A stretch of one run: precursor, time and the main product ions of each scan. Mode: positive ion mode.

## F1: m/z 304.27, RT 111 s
M/Z            INTENSITY %
=============================
109.27         40
120.78         53
131.11         45
135.05         51
135.28         56
141.89         47
149.77         39
152.96         34
161.49         37
169.62         45
174.99         46
209.19         50
225.62         38
236.41         43
248.84         34
284.92         30
285.09         45
285.28         100
286.28         93
296.81         31
304.19         66
304.31         43

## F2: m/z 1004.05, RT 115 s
M/Z            INTENSITY %
=============================
156.20         47
271.98         57
321.50         40
357.24         51
375.23         39
429.95         37
473.21         46
473.87         41
548.53         34
553.93         49
664.89         38
672.37         47
703.98         48
718.14         46
731.44         40
775.19         47
941.73         38
943.77         45
943.89         39
944.00         53
944.93         42
944.99         100

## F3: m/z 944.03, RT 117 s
M/Z            INTENSITY %
=============================
122.26         13
318.79         25
328.17         16
339.22         16
339.95         13
381.25         15
410.24         22
495.11         16
501.56         13
572.93         15
638.09         22
641.01         14
744.31         16
754.75         13
773.82         26
829.17         16
852.33         15
870.41         13
929.82         15
942.00         17
943.64         14
944.00         100

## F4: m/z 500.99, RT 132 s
M/Z            INTENSITY %
=============================
216.16         53
220.09         46
222.06         47
256.92         68
330.16         47
338.48         51
339.22         64
341.22         62
369.23         44
397.14         52
399.59         68
406.21         61
428.21         53
435.85         41
440.78         50
453.31         46
454.31         44
461.45         40
463.89         46
464.26         43
474.23         100
481.19         39

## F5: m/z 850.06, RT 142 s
M/Z            INTENSITY %
=============================
248.91         42
300.92         46
334.18         46
335.18         35
359.24         41
394.43         46
431.94         38
437.27         38
442.76         33
455.76         34
519.12         38
536.79         39
555.82         45
563.32         36
569.38         49
592.44         41
676.36         34
742.83         43
794.86         45
808.01         100
811.28         36
850.04         34

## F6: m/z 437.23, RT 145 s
M/Z            INTENSITY %
=============================
87.80          43
130.98         60
144.06         42
191.03         48
193.98         44
205.17         43
222.03         38
222.92         43
231.10         50
275.57         56
277.10         47
286.14         38
307.22         45
321.21         40
339.22         47
351.18         43
354.20         36
371.21         100
378.05         37
395.21         38
399.23         44
428.18         37

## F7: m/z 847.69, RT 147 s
M/Z            INTENSITY %
=============================
136.36         52
223.13         42
248.60         44
447.62         42
501.05         38
533.13         40
563.35         57
631.98         31
667.17         32
671.52         32
673.56         49
698.68         19
704.44         36
741.97         38
750.38         34
752.35         36
762.34         36
766.68         38
785.53         33
808.00         100
812.33         37
824.57         33

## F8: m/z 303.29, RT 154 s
M/Z            INTENSITY %
=============================
83.32          30
119.46         33
124.16         39
126.31         34
132.28         23
157.47         28
193.16         30
193.70         46
208.05         32
209.66         23
221.11         32
235.47         33
245.04         32
251.01         24
263.91         29
269.20         26
276.61         25
279.66         34
285.28         100
286.29         30
301.21         32
303.23         34

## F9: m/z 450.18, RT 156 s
M/Z            INTENSITY %
=============================
142.50         40
155.99         44
156.76         50
173.07         58
189.98         50
251.07         100
295.19         50
305.03         48
308.03         48
339.22         41
340.23         51
342.23         55
353.20         46
369.24         56
379.09         51
389.20         46
407.23         59
411.23         39
413.16         44
419.22         67
431.24         52
435.21         47

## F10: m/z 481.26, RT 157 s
M/Z            INTENSITY %
=============================
116.00         20
164.55         41
174.49         28
183.71         30
220.40         27
265.14         29
300.10         42
319.70         37
326.60         30
331.82         32
369.81         17
385.13         31
388.91         29
398.25         26
404.20         28
424.85         30
439.18         32
443.23         21
450.40         38
450.57         26
458.78         17
481.27         100

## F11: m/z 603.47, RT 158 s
M/Z            INTENSITY %
=============================
126.99         58
147.21         39
210.96         53
220.13         58
249.28         56
298.58         69
309.06         55
321.22         67
335.19         46
338.62         41
339.23         100
341.24         58
357.25         61
358.23         59
388.04         40
414.44         39
448.42         54
499.28         44
551.09         39
570.24         73
582.16         42
603.46         59

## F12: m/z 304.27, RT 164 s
M/Z            INTENSITY %
=============================
85.95          26
136.18         30
169.61         26
177.18         45
187.03         24
203.65         28
209.87         33
212.29         26
219.13         33
240.99         36
260.85         26
262.01         28
263.92         31
265.19         33
273.99         37
280.03         30
284.72         29
285.28         100
286.29         38
287.15         31
291.27         26
304.26         35

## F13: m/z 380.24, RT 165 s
M/Z            INTENSITY %
=============================
124.69         66
172.39         67
178.97         54
203.08         49
215.06         51
226.01         61
245.07         50
257.86         55
286.29         49
308.03         67
321.20         49
331.24         60
332.15         49
332.22         65
336.19         60
337.20         100
339.23         52
340.22         54
343.18         55
356.19         52
359.21         58
380.08         51

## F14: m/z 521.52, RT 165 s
M/Z            INTENSITY %
=============================
77.07          76
120.73         85
239.09         94
239.13         59
311.07         73
328.97         68
340.30         62
341.24         76
367.23         62
421.19         58
437.14         61
437.23         62
443.18         85
456.33         80
479.90         100
480.51         76
488.71         65
498.50         100
498.67         65
502.99         83
503.31         76
511.01         61

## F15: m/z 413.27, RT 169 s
M/Z            INTENSITY %
=============================
103.27         33
122.43         38
129.97         50
158.99         48
160.00         40
171.56         43
174.17         38
188.00         30
249.15         32
262.07         61
262.63         46
264.91         53
313.21         46
315.08         40
320.36         42
321.22         36
369.17         34
370.16         46
381.08         48
394.10         45
411.68         36
413.26         100

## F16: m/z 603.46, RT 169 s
M/Z            INTENSITY %
=============================
150.73         53
185.89         48
239.01         42
241.12         40
249.56         46
284.42         40
306.96         41
321.21         100
323.22         40
325.11         60
326.32         71
339.22         91
340.22         46
357.23         40
365.95         47
367.12         56
414.68         41
474.96         44
496.12         48
541.12         46
580.12         48
603.48         62

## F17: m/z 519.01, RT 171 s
M/Z            INTENSITY %
=============================
99.62          55
138.49         45
171.03         36
182.49         48
223.04         34
223.10         35
238.94         36
246.04         35
320.91         35
339.22         100
357.35         50
384.45         35
419.13         34
427.14         45
435.20         36
453.20         35
464.31         46
490.00         47
498.50         54
518.96         40
519.03         45
519.39         47

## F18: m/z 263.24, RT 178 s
M/Z            INTENSITY %
=============================
124.95         28
125.41         39
127.49         42
128.99         46
139.11         37
139.41         45
167.40         37
172.45         67
174.04         50
175.95         27
179.13         70
190.25         45
203.15         53
211.11         33
220.15         46
227.01         33
245.98         37
247.17         29
247.23         31
261.13         100
263.07         58
263.16         39

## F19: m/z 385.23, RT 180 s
M/Z            INTENSITY %
=============================
101.37         58
144.60         35
153.07         40
227.03         47
257.26         35
258.14         39
275.67         40
307.56         54
315.23         45
320.05         45
321.21         53
327.22         49
331.07         49
340.21         42
341.18         45
341.24         44
342.22         48
354.25         39
357.08         47
363.26         43
385.20         100
385.27         41

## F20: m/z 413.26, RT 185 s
M/Z            INTENSITY %
=============================
129.06         56
189.01         45
243.64         61
269.02         39
271.16         56
296.19         36
309.28         43
314.06         38
324.01         82
326.97         52
331.22         53
341.24         49
353.99         40
356.72         40
370.69         57
372.24         40
372.48         37
387.28         60
388.21         55
388.28         50
395.20         63
413.27         100

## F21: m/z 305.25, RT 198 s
M/Z            INTENSITY %
=============================
78.19          47
94.70          76
131.11         59
166.94         39
173.15         47
222.87         49
228.06         43
244.65         58
246.88         58
256.43         44
261.92         57
263.92         41
269.89         53
270.13         60
285.27         44
286.98         44
289.27         42
301.18         54
303.30         41
305.15         100
305.18         61
305.25         40

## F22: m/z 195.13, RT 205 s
M/Z            INTENSITY %
=============================
91.06          31
119.50         29
135.04         28
135.62         3
136.07         26
141.03         24
156.05         14
156.96         70
160.99         25
171.05         39
174.97         30
177.42         11
178.09         25
183.27         8
183.59         31
185.90         21
191.83         34
195.10         100
195.14         24

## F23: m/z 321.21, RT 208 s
M/Z            INTENSITY %
=============================
111.04         33
116.53         40
162.66         32
190.59         41
197.49         49
211.05         33
231.18         36
249.39         34
258.17         36
265.26         40
268.51         36
269.18         31
269.52         38
283.26         100
292.67         41
298.23         37
299.10         35
315.05         38
319.23         76
320.84         32
321.21         36
321.24         32

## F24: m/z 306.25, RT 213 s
M/Z            INTENSITY %
=============================
85.05          71
87.01          58
113.06         68
143.33         81
150.61         62
171.88         48
181.66         87
182.79         59
226.14         81
229.16         61
230.37         68
233.08         49
240.97         58
260.49         61
263.90         48
285.91         52
286.28         100
288.14         57
298.64         51
304.27         65
306.25         63
306.27         54

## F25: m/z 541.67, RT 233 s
M/Z            INTENSITY %
=============================
262.22         22
300.47         21
305.19         27
339.52         29
344.04         23
383.12         24
391.54         21
404.49         22
446.06         22
462.00         21
471.72         21
482.18         22
486.03         23
489.49         68
501.00         25
507.49         25
508.02         21
509.91         22
510.00         100
511.98         21
519.52         24
520.03         21

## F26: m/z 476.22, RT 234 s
M/Z            INTENSITY %
=============================
217.09         40
217.58         42
225.16         58
277.03         58
300.08         54
321.21         64
328.07         51
339.22         100
369.04         40
387.28         43
389.16         42
391.68         48
413.26         40
413.91         41
415.51         42
416.60         43
425.54         56
435.21         51
438.27         41
452.02         46
455.27         45
474.41         45

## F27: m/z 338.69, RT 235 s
M/Z            INTENSITY %
=============================
108.15         54
121.18         68
142.57         76
182.96         47
191.94         74
213.06         85
228.97         87
249.13         59
251.00         45
261.72         54
274.14         73
278.25         65
293.05         69
304.74         91
312.88         81
318.67         100
321.21         49
323.22         58
329.88         59
337.11         86
337.16         76
338.35         67

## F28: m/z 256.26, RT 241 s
M/Z            INTENSITY %
=============================
87.37          100
94.76          75
104.65         77
109.10         88
115.46         63
120.91         79
138.30         79
171.04         70
185.15         75
185.91         74
193.00         68
198.04         73
202.76         70
212.91         71
219.20         71
233.87         67
234.10         81
239.15         70
240.99         97
256.22         75
256.27         71
256.30         81

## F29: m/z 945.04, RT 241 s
M/Z            INTENSITY %
=============================
275.12         29
307.15         40
335.14         39
363.53         64
491.52         32
532.22         42
605.69         50
606.05         35
621.77         33
648.92         36
654.28         36
664.20         32
666.02         36
675.94         30
806.38         40
855.70         35
886.61         32
894.45         32
904.32         36
907.75         37
934.49         33
945.00         100

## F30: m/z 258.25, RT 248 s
M/Z            INTENSITY %
=============================
79.73          58
100.32         57
106.03         64
131.10         49
134.94         44
135.12         38
139.72         50
155.06         51
160.14         45
162.80         59
168.05         60
190.94         41
198.95         36
201.18         28
218.67         35
222.66         53
227.05         46
240.55         48
240.76         55
241.12         51
256.27         56
258.25         100

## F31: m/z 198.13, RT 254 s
M/Z            INTENSITY %
=============================
91.80          48
108.30         51
116.34         54
120.57         47
121.01         48
128.63         57
128.95         48
131.54         56
136.93         42
141.94         56
151.05         52
156.50         69
156.96         45
156.98         58
158.96         100
163.11         39
171.05         43
179.00         45
184.54         60
189.56         49
196.07         54
198.08         52

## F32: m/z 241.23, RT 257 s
M/Z            INTENSITY %
=============================
95.08          69
116.23         83
118.98         77
125.10         77
126.14         69
126.93         41
160.05         17
161.98         61
162.46         48
166.51         97
183.04         91
189.14         50
195.55         30
198.22         88
228.66         98
239.18         100
239.21         77
241.08         77
241.20         20
241.23         95
241.54         33

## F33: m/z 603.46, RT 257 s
M/Z            INTENSITY %
=============================
104.55         44
120.34         42
167.05         38
231.06         32
235.30         27
249.27         29
310.36         34
320.05         28
321.21         43
339.23         72
342.05         27
439.71         36
482.17         30
490.65         40
529.15         30
531.52         32
539.30         31
545.24         29
555.25         34
562.47         28
592.70         37
603.47         100

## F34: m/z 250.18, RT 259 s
M/Z            INTENSITY %
=============================
78.51          44
90.23          41
101.06         46
102.59         54
103.07         52
107.17         64
126.30         69
152.95         41
163.12         44
169.09         47
177.75         29
180.45         21
193.97         24
205.12         56
211.97         62
216.55         56
222.09         71
226.95         44
230.00         39
230.32         36
241.64         15
250.18         100

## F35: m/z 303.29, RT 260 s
M/Z            INTENSITY %
=============================
95.08          35
104.77         30
107.58         32
110.98         34
169.02         40
176.47         40
184.16         30
196.35         34
203.02         28
217.08         27
238.06         38
240.97         37
245.03         40
245.89         40
247.05         29
252.88         36
261.91         29
277.47         46
285.29         100
301.14         45
303.19         27
303.28         32

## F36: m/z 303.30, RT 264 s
M/Z            INTENSITY %
=============================
146.09         45
153.29         59
193.67         44
199.92         64
203.07         44
223.03         51
232.08         38
235.60         54
235.96         59
254.12         68
254.54         75
256.08         55
256.13         54
258.13         49
263.01         61
282.52         54
285.28         100
286.08         53
297.93         45
303.04         41
303.24         42
303.28         53

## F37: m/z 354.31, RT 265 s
M/Z            INTENSITY %
=============================
79.64          46
95.80          47
110.20         62
121.36         49
126.03         50
143.98         52
152.99         46
167.14         49
191.67         62
193.96         61
217.08         51
223.08         46
239.25         61
243.55         63
252.19         54
282.28         87
288.91         46
295.19         61
320.26         58
320.53         58
337.12         50
354.31         100

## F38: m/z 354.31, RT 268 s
M/Z            INTENSITY %
=============================
78.08          53
100.05         50
124.01         49
133.30         46
142.48         48
180.69         48
181.06         42
197.05         56
218.38         52
229.08         38
247.08         51
279.24         53
282.28         44
295.20         42
312.81         37
319.27         44
320.27         96
337.28         99
339.08         52
354.25         38
354.31         100
354.34         51

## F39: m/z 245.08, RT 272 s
M/Z            INTENSITY %
=============================
84.68          25
123.08         35
125.21         25
144.00         34
145.01         29
151.06         25
160.94         28
162.96         34
170.61         33
182.12         25
183.07         30
199.04         25
204.95         34
206.60         28
207.07         28
212.42         28
218.15         26
219.65         28
224.62         30
242.45         26
245.08         100
245.11         27

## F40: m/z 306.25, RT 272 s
M/Z            INTENSITY %
=============================
86.78          71
119.77         68
145.06         65
169.45         69
191.06         83
197.47         83
219.94         68
224.87         58
237.89         71
242.68         88
245.08         62
245.89         80
258.21         100
262.67         88
265.14         66
285.04         77
291.20         57
303.31         57
303.70         62
306.25         77
306.28         60
306.61         72

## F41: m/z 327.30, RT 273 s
M/Z            INTENSITY %
=============================
77.58          44
95.97          36
103.33         40
108.64         49
193.26         47
206.20         34
214.20         34
222.11         34
228.77         36
249.76         41
256.45         35
267.28         68
283.26         32
285.28         100
286.28         95
289.18         45
293.34         37
297.09         44
306.08         41
323.47         57
325.29         39
327.22         57

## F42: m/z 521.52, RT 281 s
M/Z            INTENSITY %
=============================
113.00         50
128.85         61
193.99         45
205.73         50
241.23         61
338.91         52
346.14         46
413.18         44
421.51         47
442.19         45
460.25         55
468.50         63
475.24         62
482.17         45
493.03         56
498.49         60
498.53         56
499.00         49
501.76         45
507.50         52
510.01         100
521.25         54

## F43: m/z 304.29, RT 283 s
M/Z            INTENSITY %
=============================
92.45          19
112.05         37
122.08         41
131.50         26
137.12         27
155.00         34
161.90         44
185.54         42
189.14         37
203.05         33
229.91         18
233.00         22
238.05         29
245.08         38
245.25         20
256.22         37
285.27         40
285.32         33
302.14         18
302.29         33
304.09         17
304.29         100

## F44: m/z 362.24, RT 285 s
M/Z            INTENSITY %
=============================
86.91          35
137.00         42
147.50         38
191.17         45
199.07         34
232.08         75
243.05         39
250.09         37
257.25         38
268.92         38
280.16         40
289.68         50
300.14         45
304.26         35
306.65         54
321.21         100
322.22         35
330.54         35
337.21         60
339.23         65
341.27         47
349.04         46

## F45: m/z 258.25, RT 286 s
M/Z            INTENSITY %
=============================
84.26          40
89.11          43
103.07         35
113.38         44
151.49         38
154.02         38
163.01         37
163.15         41
167.14         38
187.17         46
199.18         37
210.31         35
210.43         36
213.99         41
223.58         38
227.23         38
231.08         47
243.05         34
255.12         42
255.97         38
256.27         53
258.25         100

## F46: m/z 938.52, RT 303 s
M/Z            INTENSITY %
=============================
129.06         82
242.24         55
267.02         82
277.18         61
303.98         100
465.57         77
483.53         74
531.16         59
615.55         70
627.67         91
643.71         74
656.60         85
659.03         64
714.66         59
736.18         68
753.23         62
788.47         74
827.96         80
837.89         64
841.30         76
864.82         65
900.21         67

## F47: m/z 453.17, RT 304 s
M/Z            INTENSITY %
=============================
81.39          28
113.28         29
130.62         28
143.01         33
148.50         30
165.06         27
220.37         26
221.24         26
238.82         29
266.84         26
286.76         28
295.19         25
314.23         25
332.60         34
339.22         47
339.80         27
405.12         26
420.07         29
436.37         25
438.11         26
443.39         25
453.17         100

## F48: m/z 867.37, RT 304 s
M/Z            INTENSITY %
=============================
120.80         45
129.11         47
167.08         43
202.93         54
295.61         46
390.67         41
447.55         51
451.93         45
453.17         100
471.98         50
553.25         49
586.20         39
588.35         41
648.11         49
652.08         46
654.16         43
664.10         40
668.24         59
773.59         43
787.51         47
808.90         43
833.46         39

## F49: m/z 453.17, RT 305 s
M/Z            INTENSITY %
=============================
75.80          23
151.15         21
197.19         20
208.83         18
221.08         24
225.04         20
249.94         21
256.01         23
287.96         27
300.43         22
311.17         18
321.20         39
326.45         17
339.23         30
355.20         17
363.63         21
365.59         24
375.49         22
435.36         21
447.57         20
453.17         100
453.39         24

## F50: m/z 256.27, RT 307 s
M/Z            INTENSITY %
=============================
101.06         35
139.17         41
142.61         30
143.10         27
158.60         44
169.07         29
173.69         41
184.89         38
197.59         27
199.56         32
210.63         33
220.21         26
224.09         31
229.54         28
232.97         30
237.04         26
238.24         28
241.15         34
254.15         31
254.25         31
256.17         26
256.26         100

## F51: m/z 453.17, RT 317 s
M/Z            INTENSITY %
=============================
100.43         13
120.50         14
122.04         15
180.21         12
208.01         15
211.99         14
227.21         13
235.32         13
236.91         14
247.96         13
266.15         14
298.21         14
305.54         15
312.82         13
321.21         29
338.17         15
357.23         14
421.13         13
429.80         13
434.52         15
449.06         12
453.17         100

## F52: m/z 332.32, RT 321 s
M/Z            INTENSITY %
=============================
81.68          15
101.50         15
102.00         17
107.45         18
149.16         14
156.77         15
157.15         15
171.93         15
206.40         22
214.91         19
231.71         14
240.87         21
242.19         14
254.00         16
261.14         15
262.82         16
281.12         18
281.22         16
284.32         18
319.70         18
330.34         16
332.32         100

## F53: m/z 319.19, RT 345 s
M/Z            INTENSITY %
=============================
93.70          62
144.84         66
168.35         56
201.92         57
206.74         58
209.89         72
211.99         85
212.98         64
218.18         64
251.22         56
257.13         51
262.04         55
269.45         73
276.95         59
277.61         70
277.94         57
280.91         53
281.26         74
299.45         73
300.70         74
316.32         62
317.21         100

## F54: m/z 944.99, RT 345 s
M/Z            INTENSITY %
=============================
80.47          62
289.23         58
355.13         56
436.31         55
439.15         58
449.49         64
543.86         56
630.41         66
634.91         70
645.44         63
693.48         87
707.10         69
717.28         66
752.89         57
797.59         74
803.93         74
806.29         73
807.22         58
830.87         61
858.37         64
922.69         87
944.98         100

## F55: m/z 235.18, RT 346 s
M/Z            INTENSITY %
=============================
109.02         50
117.93         44
125.00         33
129.80         43
130.23         31
165.25         26
173.88         48
188.79         40
189.65         27
190.01         33
194.97         38
194.99         43
202.04         49
202.59         41
203.19         19
207.82         35
210.12         39
212.11         43
217.02         43
223.11         49
235.14         34
235.18         100

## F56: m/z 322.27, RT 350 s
M/Z            INTENSITY %
=============================
76.26          42
84.23          41
122.10         26
172.51         45
186.49         43
193.19         30
202.85         32
216.53         42
224.07         29
247.02         33
247.23         27
253.91         43
265.25         30
269.10         23
278.10         55
288.86         40
305.12         40
320.21         30
320.24         23
322.20         25
322.27         100
322.31         47

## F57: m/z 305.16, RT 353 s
M/Z            INTENSITY %
=============================
80.36          28
82.04          25
95.22          26
97.58          25
101.24         26
139.05         25
175.05         25
204.71         26
219.17         24
225.22         24
239.91         32
245.90         25
251.17         29
265.89         25
284.56         26
285.28         72
289.17         28
289.57         25
305.12         26
305.16         100
305.20         26
305.25         60

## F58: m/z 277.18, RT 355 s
M/Z            INTENSITY %
=============================
83.79          50
92.67          29
93.64          37
102.81         36
117.83         44
150.13         39
172.91         30
183.92         48
187.63         49
193.98         37
211.07         32
219.18         33
220.17         46
229.99         39
238.07         38
257.24         45
263.24         33
275.12         28
275.16         28
277.11         40
277.18         100
277.25         40

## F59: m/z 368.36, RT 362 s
M/Z            INTENSITY %
=============================
110.97         20
111.08         15
134.18         17
187.15         15
195.17         18
195.21         15
210.19         16
238.06         18
258.88         21
263.12         19
284.92         15
298.92         18
322.99         21
328.21         15
331.27         15
335.17         16
335.30         16
348.30         19
350.34         19
352.33         26
366.33         19
368.35         100

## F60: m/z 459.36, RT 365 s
M/Z            INTENSITY %
=============================
185.10         29
233.45         39
238.07         27
259.12         29
263.25         37
280.15         24
281.24         28
309.19         27
310.28         28
311.36         28
315.17         33
321.20         25
333.09         31
335.16         29
337.21         44
338.21         25
355.18         25
355.23         25
387.29         25
389.13         25
412.23         25
459.36         100

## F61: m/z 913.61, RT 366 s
M/Z            INTENSITY %
=============================
133.87         23
145.89         18
343.22         17
355.22         41
499.26         16
530.03         16
578.04         23
605.44         19
610.36         16
616.37         22
617.32         16
619.48         41
620.48         43
633.42         23
635.46         100
636.45         20
639.43         17
657.44         16
658.47         17
694.50         15
854.07         16
913.61         22

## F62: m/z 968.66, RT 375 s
M/Z            INTENSITY %
=============================
82.38          19
106.03         18
120.85         17
180.98         18
258.04         18
259.73         18
282.17         19
284.56         20
286.52         24
343.23         19
356.19         20
360.18         22
371.16         100
389.18         20
632.91         18
636.46         19
669.42         62
670.42         30
670.72         22
672.41         41
763.12         18
790.28         20

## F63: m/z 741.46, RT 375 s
M/Z            INTENSITY %
=============================
78.84          49
123.09         56
153.89         35
246.29         45
255.78         42
280.89         43
321.25         49
323.05         46
337.21         54
342.41         43
343.23         48
363.25         42
435.11         41
443.15         44
443.21         100
444.22         52
540.67         37
657.45         34
704.68         43
730.25         39
736.17         41
738.43         40

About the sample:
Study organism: Homo sapiens
Acquired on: maXis
Study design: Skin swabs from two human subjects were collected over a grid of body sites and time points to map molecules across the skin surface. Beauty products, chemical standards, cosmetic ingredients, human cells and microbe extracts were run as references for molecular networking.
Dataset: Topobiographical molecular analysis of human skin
